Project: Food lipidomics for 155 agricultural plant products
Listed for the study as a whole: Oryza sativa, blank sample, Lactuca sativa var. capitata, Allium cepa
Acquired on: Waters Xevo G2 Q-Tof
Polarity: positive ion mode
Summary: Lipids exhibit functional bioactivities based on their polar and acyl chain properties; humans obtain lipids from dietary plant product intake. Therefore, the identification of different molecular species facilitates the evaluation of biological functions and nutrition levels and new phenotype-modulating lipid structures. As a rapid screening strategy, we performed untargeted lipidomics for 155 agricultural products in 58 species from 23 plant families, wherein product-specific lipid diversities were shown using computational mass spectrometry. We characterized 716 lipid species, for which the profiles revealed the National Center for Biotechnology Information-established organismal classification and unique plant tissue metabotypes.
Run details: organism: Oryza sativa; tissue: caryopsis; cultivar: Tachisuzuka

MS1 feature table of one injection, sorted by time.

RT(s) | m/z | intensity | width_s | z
124 | 262.1715 | 7.6e2 | 12 | -
124 | 139.0427 | 7.3e2 | 9 | -
124 | 129.0931 | 6.7e2 | 4 | -
124 | 181.1227 | 6.5e2 | 35 | -
124 | 129.1050 | 5.9e2 | 13 | -
124 | 269.2468 | 1.5e3 | 16 | -
124 | 201.1139 | 1.2e3 | 10 | -
124 | 171.1446 | 1.0e3 | 9 | -
124 | 253.1424 | 8.4e2 | 7 | -
126 | 255.1591 | 1.5e3 | 29 | -
126 | 499.3412 | 1.1e3 | 5 | -
126 | 391.2877 | 9.8e2 | 6 | -
126 | 480.3052 | 1.7e3 | 4 | -
126 | 229.1427 | 1.2e3 | 8 | -
126 | 225.1131 | 9.6e2 | 16 | -
127 | 253.1777 | 9.2e2 | 4 | -
127 | 274.1635 | 7.9e2 | 6 | -
127 | 262.1632 | 7.9e2 | 9 | -
127 | 223.1334 | 6.4e2 | 6 | -
128 | 129.1025 | 9.1e2 | 17 | -
128 | 151.1061 | 6.7e2 | 7 | -
129 | 255.2313 | 1.0e3 | 9 | -
129 | 280.1610 | 9.7e2 | 8 | -
129 | 153.0928 | 7.2e2 | 30 | -
129 | 244.1566 | 6.8e2 | 12 | -
130 | 353.3176 | 1.4e3 | 10 | -
130 | 686.3297 | 1.0e3 | 5 | -
130 | 260.1514 | 9.5e2 | 16 | -
130 | 295.1934 | 8.0e2 | 8 | -
130 | 127.1119 | 6.3e2 | 9 | -
130 | 438.3807 | 6.2e2 | 6 | -
132 | 391.2837 | 9.7e2 | 11 | -
132 | 195.1024 | 9.4e2 | 6 | -
132 | 691.2450 | 6.2e2 | 4 | -
133 | 267.1323 | 9.5e2 | 4 | -
133 | 383.3150 | 7.9e2 | 7 | -
133 | 541.3337 | 7.7e2 | 6 | -
133 | 267.1515 | 7.8e2 | 7 | -
133 | 255.1959 | 6.9e2 | 7 | -
134 | 512.3381 | 7.8e2 | 4 | -
134 | 253.1416 | 8.9e2 | 15 | -
134 | 318.1835 | 7.6e2 | 4 | -
134 | 187.0994 | 6.7e2 | 6 | -
135 | 171.1493 | 1.1e3 | 4 | -
135 | 311.3013 | 1.3e3 | 4 | -
135 | 255.1601 | 1.2e3 | 5 | -
135 | 269.1369 | 1.2e3 | 7 | -
135 | 267.1591 | 1.1e3 | 4 | -
135 | 213.1168 | 8.9e2 | 6 | -
135 | 201.1111 | 8.8e2 | 5 | -
135 | 271.1552 | 8.3e2 | 11 | -
135 | 285.1764 | 6.7e2 | 8 | -
136 | 137.0973 | 7.6e2 | 6 | -
136 | 262.1655 | 7.3e2 | 7 | -
136 | 243.1255 | 6.9e2 | 15 | -
136 | 179.0721 | 6.7e2 | 11 | -
136 | 253.1786 | 6.4e2 | 6 | -
136 | 258.1208 | 8.3e2 | 3 | -
136 | 536.3815 | 6.9e2 | 4 | -
136 | 187.1288 | 6.7e2 | 3 | -
137 | 245.1415 | 7.3e2 | 2 | -
137 | 297.1696 | 5.9e2 | 4 | -
137 | 285.1660 | 8.4e2 | 3 | -
137 | 304.1791 | 6.9e2 | 3 | -
137 | 127.0726 | 6.0e2 | 2 | -
137 | 227.2031 | 8.9e2 | 3 | -
137 | 269.1729 | 7.8e2 | 3 | -
137 | 650.4410 | 6.0e2 | 2 | -
138 | 524.3638 | 1.5e3 | 3 | -
138 | 213.1125 | 1.2e3 | 6 | -
138 | 139.0510 | 1.1e3 | 16 | -
138 | 209.1174 | 1.1e3 | 5 | -
138 | 225.1111 | 9.6e2 | 14 | -
138 | 187.0965 | 6.5e2 | 10 | -
138 | 251.1249 | 6.3e2 | 2 | -
138 | 251.1866 | 1.1e3 | 10 | -
138 | 171.1021 | 1.0e3 | 12 | -
138 | 123.0846 | 8.0e2 | 2 | -
138 | 267.1253 | 8.0e2 | 3 | -
138 | 276.1461 | 7.6e2 | 5 | -
138 | 286.1666 | 7.1e2 | 3 | -
138 | 188.9592 | 1.4e3 | 9 | -
138 | 167.1082 | 1.1e3 | 27 | -
138 | 169.1222 | 7.1e2 | 5 | -
138 | 522.3554 | 6.2e2 | 4 | -
138 | 409.3040 | 6.1e2 | 5 | -
139 | 167.0691 | 6.0e2 | 8 | -
139 | 201.1122 | 1.3e3 | 17 | -
139 | 283.1519 | 7.9e2 | 5 | -
139 | 245.1378 | 6.0e2 | 4 | -
139 | 193.1249 | 7.8e2 | 17 | -
139 | 199.0975 | 7.1e2 | 6 | -
139 | 141.0917 | 6.2e2 | 7 | -
140 | 271.1882 | 7.5e2 | 8 | -
140 | 267.1434 | 6.2e2 | 4 | -
141 | 269.2494 | 1.5e3 | 8 | -
141 | 361.2930 | 1.4e3 | 5 | -
141 | 185.1175 | 1.2e3 | 6 | -
141 | 281.2456 | 9.9e2 | 5 | -
141 | 386.3232 | 8.8e2 | 3 | -
141 | 288.1837 | 8.7e2 | 7 | -
142 | 311.2928 | 1.3e3 | 10 | -
142 | 245.2223 | 9.5e2 | 5 | -
142 | 139.0449 | 6.3e2 | 4 | -
142 | 179.1099 | 6.0e2 | 5 | -
143 | 195.1024 | 1.2e3 | 7 | -
143 | 123.0813 | 1.1e3 | 6 | -
143 | 253.1773 | 8.0e2 | 8 | -
143 | 318.1933 | 6.2e2 | 6 | -
143 | 188.9634 | 9.7e2 | 3 | -
143 | 157.0885 | 9.6e2 | 3 | -
143 | 197.1216 | 9.2e2 | 4 | -
143 | 262.1707 | 6.7e2 | 7 | -
144 | 213.1152 | 1.2e3 | 6 | -
144 | 129.0935 | 6.7e2 | 4 | -
144 | 280.1597 | 6.2e2 | 5 | -
144 | 262.1671 | 6.5e2 | 7 | -
144 | 205.0870 | 1.4e3 | 16 | -
144 | 700.4398 | 9.9e2 | 2 | -
144 | 129.1020 | 7.9e2 | 4 | -
145 | 295.1893 | 6.0e2 | 5 | -
145 | 197.1523 | 1.1e3 | 6 | -
145 | 274.1676 | 7.3e2 | 17 | -
145 | 229.1099 | 5.9e2 | 4 | -
146 | 187.1003 | 6.2e2 | 7 | -
146 | 295.1469 | 6.1e2 | 3 | -
146 | 267.1465 | 1.0e3 | 4 | -
146 | 151.0978 | 8.0e2 | 18 | -
146 | 271.1557 | 7.4e2 | 4 | -
146 | 181.1230 | 7.1e2 | 3 | -
146 | 293.1747 | 7.1e2 | 14 | -
146 | 234.1336 | 6.2e2 | 4 | -
147 | 197.1178 | 1.2e3 | 6 | -
147 | 260.1476 | 1.0e3 | 5 | -
147 | 391.2860 | 1.8e3 | 13 | -
147 | 283.2631 | 1.3e3 | 8 | -
147 | 251.1886 | 1.2e3 | 5 | -
147 | 239.1648 | 9.7e2 | 5 | -
147 | 195.1276 | 8.0e2 | 4 | -
147 | 362.2198 | 6.1e2 | 4 | -
147 | 171.1494 | 1.2e3 | 6 | -
147 | 353.3383 | 1.2e3 | 6 | -
147 | 391.2814 | 1.1e3 | 3 | -
147 | 179.1108 | 1.0e3 | 1 | -
147 | 119.0881 | 9.9e2 | 4 | -
147 | 134.1171 | 9.4e2 | 1 | -
147 | 251.1862 | 9.3e2 | 8 | -
147 | 183.1380 | 7.9e2 | 7 | -
147 | 567.3878 | 7.6e2 | 3 | -
148 | 225.1497 | 1.5e3 | 1 | -
148 | 188.9561 | 1.5e3 | 9 | -
148 | 190.9590 | 1.3e3 | 25 | -
148 | 185.1182 | 1.3e3 | 4 | -
148 | 123.0810 | 1.1e3 | 12 | -
148 | 157.0864 | 1.0e3 | 6 | -
148 | 255.1204 | 9.9e2 | 1 | -
148 | 244.1535 | 8.4e2 | 6 | -
148 | 215.1298 | 7.7e2 | 5 | -
148 | 496.3358 | 7.4e2 | 3 | -
148 | 243.1258 | 6.6e2 | 5 | -
148 | 185.0817 | 1.1e3 | 3 | -
148 | 141.0949 | 9.4e2 | 5 | -
148 | 197.1222 | 8.9e2 | 3 | -
148 | 288.1813 | 8.8e2 | 7 | -
148 | 101.0618 | 7.6e2 | 5 | -
148 | 245.1409 | 7.6e2 | 10 | -
148 | 317.1810 | 6.4e2 | 2 | -
148 | 146.9814 | 1.0e3 | 27 | -
148 | 139.0766 | 9.4e2 | 13 | -
148 | 209.1186 | 8.8e2 | 13 | -
148 | 304.1732 | 6.9e2 | 6 | -
148 | 129.1071 | 6.8e2 | 3 | -
148 | 329.2711 | 6.6e2 | 3 | -
148 | 187.0945 | 1.2e3 | 3 | -
148 | 271.2735 | 1.1e3 | 4 | -
148 | 101.0585 | 8.9e2 | 2 | -
148 | 193.1205 | 8.6e2 | 2 | -
148 | 241.1421 | 8.3e2 | 1 | -
149 | 188.9588 | 1.6e3 | 3 | -
149 | 267.1438 | 1.0e3 | 2 | -
149 | 187.0980 | 1.0e3 | 3 | -
149 | 130.1593 | 6.6e2 | 3 | -
149 | 205.0959 | 8.1e2 | 2 | -
149 | 223.1334 | 6.1e2 | 3 | -
149 | 246.1664 | 8.9e2 | 2 | -
149 | 179.1061 | 6.4e2 | 8 | -
150 | 353.3429 | 1.6e3 | 10 | -
150 | 271.2701 | 9.7e2 | 2 | -
150 | 165.0930 | 9.2e2 | 8 | -
150 | 211.0983 | 7.8e2 | 3 | -
150 | 239.1287 | 1.3e3 | 13 | -
150 | 274.1633 | 9.3e2 | 1 | -
150 | 267.1189 | 6.0e2 | 2 | -
150 | 336.3296 | 9.1e2 | 3 | -
151 | 129.1034 | 9.4e2 | 10 | -
151 | 566.3791 | 8.8e2 | 4 | -
151 | 139.0472 | 7.4e2 | 4 | -
151 | 280.1696 | 6.6e2 | 1 | -
151 | 229.1444 | 1.4e3 | 15 | -
151 | 137.0969 | 8.0e2 | 6 | -
151 | 213.1491 | 9.0e2 | 24 | -
151 | 283.2591 | 7.4e2 | 2 | -
151 | 271.1547 | 7.2e2 | 2 | -
151 | 213.1149 | 1.2e3 | 2 | -
151 | 153.0924 | 1.0e3 | 4 | -
151 | 355.3305 | 9.3e2 | 1 | -
151 | 262.1638 | 7.0e2 | 5 | -
152 | 253.1454 | 8.4e2 | 2 | -
152 | 256.2612 | 6.5e2 | 2 | -
152 | 209.1115 | 6.3e2 | 2 | -
152 | 251.1931 | 8.4e2 | 3 | -
152 | 566.3917 | 8.0e2 | 6 | -
152 | 193.1435 | 6.0e2 | 5 | -
152 | 269.2444 | 1.0e3 | 4 | -
152 | 119.0912 | 1.1e3 | 4 | -
152 | 185.1148 | 9.5e2 | 6 | -
152 | 199.1716 | 6.6e2 | 7 | -
152 | 179.1104 | 5.9e2 | 4 | -
153 | 157.0883 | 1.2e3 | 4 | -
153 | 228.1316 | 9.0e2 | 2 | -
153 | 271.1935 | 7.2e2 | 9 | -
153 | 215.1378 | 7.1e2 | 4 | -
153 | 209.1575 | 6.5e2 | 3 | -
153 | 167.0706 | 6.1e2 | 4 | -
153 | 336.3228 | 1.1e3 | 4 | -
153 | 302.1930 | 6.6e2 | 7 | -
155 | 674.4629 | 6.8e2 | 3 | -
156 | 538.3955 | 1.5e3 | 3 | -
156 | 539.3969 | 1.1e3 | 1 | -
156 | 205.0828 | 1.1e3 | 6 | -
156 | 246.1646 | 8.8e2 | 2 | -
156 | 311.2924 | 8.1e2 | 5 | -
156 | 543.3482 | 1.5e3 | 4 | -
156 | 251.1645 | 1.3e3 | 3 | -
156 | 271.2770 | 1.3e3 | 6 | -
156 | 223.1314 | 6.3e2 | 5 | -
156 | 111.0816 | 5.9e2 | 2 | -
156 | 255.1581 | 1.1e3 | 7 | -
156 | 121.1226 | 8.5e2 | 9 | -
156 | 352.3247 | 7.0e2 | 3 | -
156 | 283.1516 | 6.5e2 | 6 | -
156 | 139.1094 | 6.2e2 | 6 | -
156 | 594.4073 | 6.0e2 | 4 | -
157 | 601.4295 | 1.3e3 | 4 | -
157 | 139.0421 | 9.4e2 | 6 | -
157 | 229.1412 | 9.2e2 | 6 | -
157 | 275.1659 | 7.1e2 | 3 | -
157 | 600.4077 | 1.6e3 | 4 | -
157 | 269.2474 | 1.0e3 | 4 | -
157 | 267.1205 | 7.6e2 | 3 | -
157 | 276.1825 | 7.2e2 | 3 | -
157 | 257.1382 | 6.6e2 | 3 | -
157 | 243.1278 | 6.3e2 | 2 | -
158 | 239.1274 | 1.2e3 | 11 | -
158 | 274.1666 | 9.6e2 | 4 | -
158 | 187.0974 | 9.3e2 | 5 | -
158 | 283.2605 | 8.6e2 | 2 | -
158 | 141.0917 | 7.9e2 | 11 | -
158 | 195.1024 | 7.4e2 | 13 | -
158 | 225.1481 | 6.1e2 | 4 | -
158 | 391.2857 | 1.5e3 | 5 | -
158 | 311.2954 | 9.5e2 | 2 | -
158 | 139.0483 | 8.5e2 | 5 | -
158 | 201.1142 | 8.2e2 | 3 | -
158 | 241.1461 | 7.6e2 | 3 | -
158 | 197.1165 | 1.1e3 | 4 | -
158 | 253.1433 | 9.0e2 | 5 | -
158 | 243.1229 | 8.9e2 | 2 | -
158 | 239.1555 | 8.1e2 | 3 | -
158 | 183.1416 | 7.5e2 | 2 | -
158 | 123.0835 | 7.3e2 | 2 | -
158 | 117.0927 | 6.1e2 | 4 | -
159 | 173.0801 | 7.8e2 | 2 | -
159 | 253.1845 | 6.1e2 | 4 | -
159 | 318.1913 | 8.4e2 | 1 | -
159 | 283.1580 | 6.3e2 | 2 | -
159 | 199.0945 | 6.0e2 | 11 | -
159 | 237.1502 | 5.9e2 | 3 | -
160 | 171.1498 | 1.4e3 | 7 | -
160 | 215.1286 | 8.4e2 | 3 | -
160 | 201.1179 | 1.1e3 | 3 | -
160 | 255.1903 | 8.4e2 | 2 | -
160 | 141.0914 | 8.3e2 | 6 | -
160 | 185.0789 | 6.0e2 | 8 | -
161 | 230.1411 | 7.8e2 | 4 | -
161 | 139.0725 | 6.1e2 | 3 | -
161 | 271.2740 | 1.7e3 | 8 | -
161 | 269.1392 | 9.7e2 | 10 | -
161 | 318.1921 | 9.4e2 | 1 | -
161 | 151.1118 | 7.0e2 | 1 | -
161 | 339.2889 | 1.3e3 | 3 | -
161 | 255.1622 | 1.1e3 | 2 | -
161 | 384.3426 | 8.6e2 | 2 | -
161 | 311.1873 | 6.9e2 | 3 | -
161 | 165.0903 | 6.4e2 | 3 | -
161 | 179.1030 | 6.0e2 | 2 | -
162 | 251.1864 | 1.2e3 | 7 | -
162 | 201.1135 | 1.1e3 | 11 | -
162 | 269.1742 | 9.6e2 | 3 | -
162 | 244.1546 | 9.5e2 | 1 | -
162 | 139.0522 | 8.8e2 | 2 | -
162 | 197.1200 | 8.1e2 | 6 | -
162 | 237.1780 | 7.4e2 | 2 | -
162 | 255.1606 | 1.4e3 | 2 | -
162 | 269.2523 | 9.8e2 | 2 | -
162 | 237.1506 | 8.1e2 | 3 | -
162 | 225.1493 | 7.3e2 | 2 | -
162 | 187.0975 | 9.8e2 | 5 | -
162 | 195.1240 | 8.7e2 | 1 | -
162 | 271.1541 | 8.4e2 | 6 | -
162 | 153.0904 | 7.2e2 | 3 | -
162 | 137.0955 | 6.1e2 | 7 | -
162 | 125.1006 | 6.0e2 | 2 | -
162 | 155.1081 | 1.4e3 | 15 | 1
162 | 179.1070 | 7.1e2 | 6 | -
162 | 253.1476 | 6.0e2 | 3 | -
162 | 151.0956 | 6.0e2 | 8 | -
163 | 157.0860 | 1.4e3 | 5 | -
163 | 167.1073 | 9.0e2 | 7 | -
163 | 283.1550 | 7.6e2 | 3 | -
163 | 285.1718 | 7.0e2 | 8 | -
163 | 288.1813 | 8.5e2 | 4 | -
163 | 311.2939 | 6.4e2 | 2 | -
163 | 269.1727 | 6.0e2 | 2 | -
163 | 193.1182 | 6.0e2 | 2 | -
163 | 139.0472 | 8.9e2 | 2 | -
163 | 169.1210 | 7.7e2 | 3 | -
163 | 195.1349 | 7.6e2 | 6 | -
163 | 141.0962 | 7.6e2 | 2 | -
163 | 243.1244 | 6.8e2 | 3 | -
163 | 223.1333 | 6.4e2 | 6 | -
164 | 260.1510 | 1.1e3 | 4 | -
164 | 195.1377 | 1.0e3 | 6 | -
164 | 283.2655 | 7.9e2 | 5 | -
164 | 244.1532 | 7.4e2 | 1 | -
164 | 253.1087 | 6.8e2 | 1 | -
164 | 243.1214 | 6.2e2 | 3 | -
164 | 235.1636 | 6.1e2 | 3 | -
164 | 274.1664 | 1.0e3 | 2 | -
164 | 197.1115 | 9.0e2 | 3 | -
164 | 337.1659 | 7.3e2 | 2 | -
164 | 255.1238 | 7.9e2 | 6 | -
164 | 253.1804 | 7.7e2 | 2 | -
164 | 228.1344 | 6.2e2 | 8 | -
164 | 171.1472 | 1.5e3 | 2 | -
164 | 394.2246 | 7.8e2 | 5 | -
164 | 193.1232 | 7.3e2 | 2 | -
164 | 183.1404 | 6.4e2 | 2 | -
164 | 245.1354 | 6.2e2 | 3 | -
165 | 241.1475 | 8.2e2 | 2 | -
165 | 181.0855 | 7.1e2 | 6 | -
165 | 566.3762 | 1.1e3 | 4 | -
165 | 320.2064 | 7.5e2 | 2 | -
165 | 309.2821 | 6.7e2 | 2 | -
165 | 387.1478 | 1.3e3 | 3 | -
165 | 229.1456 | 1.2e3 | 10 | -
165 | 394.2146 | 1.2e3 | 2 | -
165 | 251.1826 | 1.1e3 | 2 | -
165 | 125.0975 | 6.7e2 | 3 | -
166 | 599.4394 | 1.2e3 | 2 | -
166 | 141.0922 | 9.0e2 | 11 | -
166 | 425.2767 | 1.1e3 | 2 | -
166 | 600.4256 | 9.3e2 | 2 | -
166 | 244.1602 | 8.4e2 | 4 | -
166 | 137.0996 | 6.9e2 | 8 | -
166 | 193.1600 | 1.4e3 | 4 | -
166 | 338.3415 | 1.4e3 | 12 | -
166 | 139.0739 | 1.1e3 | 3 | -
166 | 127.0768 | 1.1e3 | 3 | -
166 | 205.0844 | 1.1e3 | 2 | -
166 | 141.0891 | 8.9e2 | 6 | -
166 | 337.1712 | 8.2e2 | 3 | -
166 | 601.4257 | 6.9e2 | 4 | -
167 | 226.1806 | 1.7e3 | 4 | -
167 | 445.3822 | 1.6e3 | 3 | -
167 | 270.2435 | 1.5e3 | 4 | -
167 | 129.1011 | 1.4e3 | 6 | -
167 | 211.1699 | 1.3e3 | 4 | -
167 | 199.0994 | 1.1e3 | 2 | -
167 | 130.1625 | 1.1e3 | 3 | -
167 | 209.1168 | 1.0e3 | 5 | -
167 | 246.1722 | 8.6e2 | 9 | -
167 | 149.1336 | 7.7e2 | 3 | -
167 | 155.0736 | 6.7e2 | 3 | -
167 | 257.1376 | 6.0e2 | 4 | -
168 | 191.1446 | 1.7e3 | 3 | -
168 | 227.2000 | 8.9e2 | 3 | -
168 | 173.0819 | 7.2e2 | 6 | -
169 | 144.9832 | 1.3e3 | 17 | -
169 | 269.2485 | 1.1e3 | 10 | -
169 | 318.1918 | 7.2e2 | 8 | -
169 | 288.1766 | 6.1e2 | 9 | -
169 | 213.1107 | 1.1e3 | 5 | -
169 | 139.0769 | 6.8e2 | 2 | -
169 | 197.1560 | 6.2e2 | 3 | -
169 | 205.0877 | 1.1e3 | 5 | -
169 | 260.1493 | 8.7e2 | 2 | -
169 | 245.1407 | 8.3e2 | 12 | -
169 | 213.1478 | 7.5e2 | 6 | -
169 | 143.1110 | 7.2e2 | 3 | -
